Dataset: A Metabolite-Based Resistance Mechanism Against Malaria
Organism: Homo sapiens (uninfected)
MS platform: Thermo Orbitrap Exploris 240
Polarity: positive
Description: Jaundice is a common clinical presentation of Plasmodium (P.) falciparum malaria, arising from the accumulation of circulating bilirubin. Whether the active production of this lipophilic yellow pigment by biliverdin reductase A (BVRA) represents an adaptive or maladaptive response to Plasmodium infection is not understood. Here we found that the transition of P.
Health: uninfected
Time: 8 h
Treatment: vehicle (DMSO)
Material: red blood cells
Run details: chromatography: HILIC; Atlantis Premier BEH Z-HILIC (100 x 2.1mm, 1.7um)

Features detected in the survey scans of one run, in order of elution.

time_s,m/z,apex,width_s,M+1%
433,195.1224,3.3e5,12,-
434,170.1172,5.0e5,5,10
434,186.9807,1.6e5,87,-
434,162.1067,1.3e5,11,-
435,84.9110,1.8e5,3,-
435,70.0650,1.8e5,14,-
435,217.1042,9.6e4,29,-
435,86.9083,5.9e4,3,-
436,188.1278,4.0e5,9,-
436,163.1093,1.3e5,5,12
436,190.1434,9.0e4,6,-
437,194.1172,5.0e5,23,-
437,130.1588,3.1e5,11,-
437,102.1275,1.6e5,24,-
437,240.1801,1.4e5,32,-
438,144.1016,4.5e5,9,-
438,64.0156,2.2e5,11,-
438,83.0602,2.0e5,19,-
438,163.1188,6.2e4,5,-
439,162.1076,3.6e5,6,-
439,139.1227,3.2e5,78,13
439,163.1093,1.6e5,6,10
439,164.1188,1.3e5,8,-
439,143.1540,1.2e5,36,-
439,144.1380,1.0e5,19,-
439,166.0859,8.4e4,6,-
439,162.1050,8.1e4,9,-
439,210.1961,6.9e4,30,-
440,184.0941,3.6e5,10,10
440,162.1180,1.3e5,9,-
441,214.1434,7.6e4,11,-
442,393.3384,7.5e4,6,-
442,165.0577,7.2e4,9,-
442,156.1492,5.7e4,39,-
442,511.8374,5.7e4,6,-
443,195.1225,2.9e5,8,-
443,284.2063,1.3e5,70,-
443,114.0911,1.2e5,37,-
443,117.1384,1.1e5,35,-
443,157.1333,6.9e4,45,-
443,118.1224,6.6e4,37,-
443,241.1477,6.6e4,11,-
444,116.0704,4.8e5,13,-
444,184.9852,4.1e5,13,-
444,115.1227,3.6e5,24,8
444,215.1386,2.9e5,6,-
444,182.1648,1.5e5,32,-
444,189.1230,1.0e5,10,-
444,145.1697,6.0e4,41,-
445,113.1071,4.3e5,27,-
445,184.1805,1.9e5,35,-
445,102.1275,1.9e5,15,-
445,125.9375,1.5e5,8,-
445,127.9350,6.8e4,7,-
445,194.1172,5.2e5,12,-
445,305.1477,3.8e5,4,12
445,116.1067,6.6e4,35,-
446,146.1649,4.2e5,6,7
446,258.8988,5.9e4,4,-
447,103.0387,4.2e5,3,11
447,368.2191,1.4e5,12,18
447,189.0520,1.1e5,12,-
447,266.1512,6.4e4,10,-
447,315.1562,6.2e4,10,-
448,246.0160,2.9e5,6,-
448,246.1080,1.7e5,6,-
448,156.0419,1.2e5,13,-
448,248.0133,1.1e5,6,-
448,232.8102,9.2e4,5,-
448,694.6785,7.7e4,6,-
449,277.1042,4.8e5,12,14
449,233.0781,4.0e5,11,10
449,494.8107,3.2e5,3,-
449,188.1009,3.1e5,4,-
449,102.0911,2.8e5,6,-
449,397.8130,1.5e5,4,-
449,230.1513,1.4e5,5,-
449,470.8108,1.2e5,5,-
449,85.0282,1.1e5,6,-
449,621.7060,9.9e4,5,-
449,554.7717,9.9e4,7,-
449,313.8518,9.4e4,4,-
449,201.0652,8.9e4,5,-
449,537.7451,8.8e4,6,-
449,481.7744,8.1e4,5,-
449,365.1564,8.0e4,18,-
449,401.2655,7.9e4,11,-
449,405.2241,5.7e4,13,-
450,140.9946,3.1e5,6,-
450,284.0292,1.6e5,5,-
450,415.2812,8.2e4,15,-
450,367.9904,7.7e4,5,-
450,289.1406,7.2e4,11,-
450,351.0713,6.3e4,5,-
451,190.1434,2.5e5,7,12
451,321.1304,1.5e5,35,22
451,70.0650,8.2e4,10,-
451,459.3072,8.1e4,13,-
452,188.1009,3.9e5,6,-
452,202.1434,2.4e5,10,-
